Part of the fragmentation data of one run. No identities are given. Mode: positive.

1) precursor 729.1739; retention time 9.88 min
69.0647 5, 221.0814 100, 222.0962 8, 347.0766 22, 348.1032 6, 366.1305 7, 383.1328 12, 384.1356 6

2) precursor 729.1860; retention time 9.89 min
134.0878 4, 221.0791 100, 222.0846 29, 347.0716 34, 348.0811 5, 365.1296 10, 383.1391 13

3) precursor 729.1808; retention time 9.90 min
221.0802 100, 222.0835 9, 223.1114 4, 347.0686 21, 348.0783 5, 365.1141 6, 365.1815 4, 383.1287 18, 384.1422 3

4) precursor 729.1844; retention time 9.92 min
166.1129 4, 221.0797 100, 222.0866 13, 347.0750 15, 348.0797 4, 365.1168 4, 383.1274 15, 383.2043 6, 384.1624 4

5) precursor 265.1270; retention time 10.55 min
83.0486 100, 84.0542 7, 91.0572 6, 109.0303 6, 109.0633 10, 110.0656 6, 123.0813 21, 137.0945 6, 163.0854 6, 229.1375 6

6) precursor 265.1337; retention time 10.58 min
67.0536 7, 83.0488 100, 84.0508 14, 95.0179 9, 95.0834 6, 105.0780 9, 109.0719 18, 109.1016 7, 119.0863 12, 123.0827 11

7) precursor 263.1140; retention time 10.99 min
81.0319 56, 97.0282 47, 105.0700 76, 107.0866 24, 119.0875 34, 129.0721 25, 131.0854 29, 133.0656 100, 147.0818 50, 199.1100 26

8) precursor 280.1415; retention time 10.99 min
81.0326 28, 97.0279 24, 105.0705 37, 129.0688 18, 133.0652 100, 135.0801 25, 137.0604 33, 147.0803 83, 148.0869 24, 199.1118 36

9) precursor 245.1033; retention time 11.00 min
81.0330 46, 81.0704 36, 91.0541 30, 97.0277 38, 105.0699 99, 119.0864 31, 129.0703 40, 133.0650 100, 146.0722 37, 147.0810 43

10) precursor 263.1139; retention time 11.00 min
81.0334 37, 97.0285 40, 105.0698 81, 119.0855 35, 129.0706 27, 133.0647 100, 135.0816 22, 146.0721 20, 147.0820 42, 199.1099 22

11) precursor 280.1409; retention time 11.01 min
81.0327 35, 97.0278 18, 105.0705 39, 129.0701 16, 133.0657 100, 135.0805 25, 137.0597 28, 146.0727 16, 147.0805 74, 199.1119 37

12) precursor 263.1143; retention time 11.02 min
81.0333 49, 91.0538 26, 97.0279 47, 105.0703 85, 119.0855 30, 129.0704 29, 133.0652 100, 135.0815 31, 146.0723 30, 147.0804 54

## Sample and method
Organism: Eremophila forrestii
Acquired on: micrOTOF-Q II
Study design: Leaf extracts of 291 species and subspecies of the plant tribe Myoporeae, mainly Eremophila, were profiled by untargeted LC-MS/MS to build a molecular network of chemical diversity. Samples are grouped by phylogenetic clade, leaf traits, pollination, distribution and traditional use. Pooled QC samples are included.
Preparation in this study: Leaf material extracted (weight normalised), 50% acetonitrile extract, LC-MS/MS on micrOTOF-Q II, used for feature-based molecular networking.
Setting: eremean
Material: leaf extract
Phylogenetic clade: h10
Study: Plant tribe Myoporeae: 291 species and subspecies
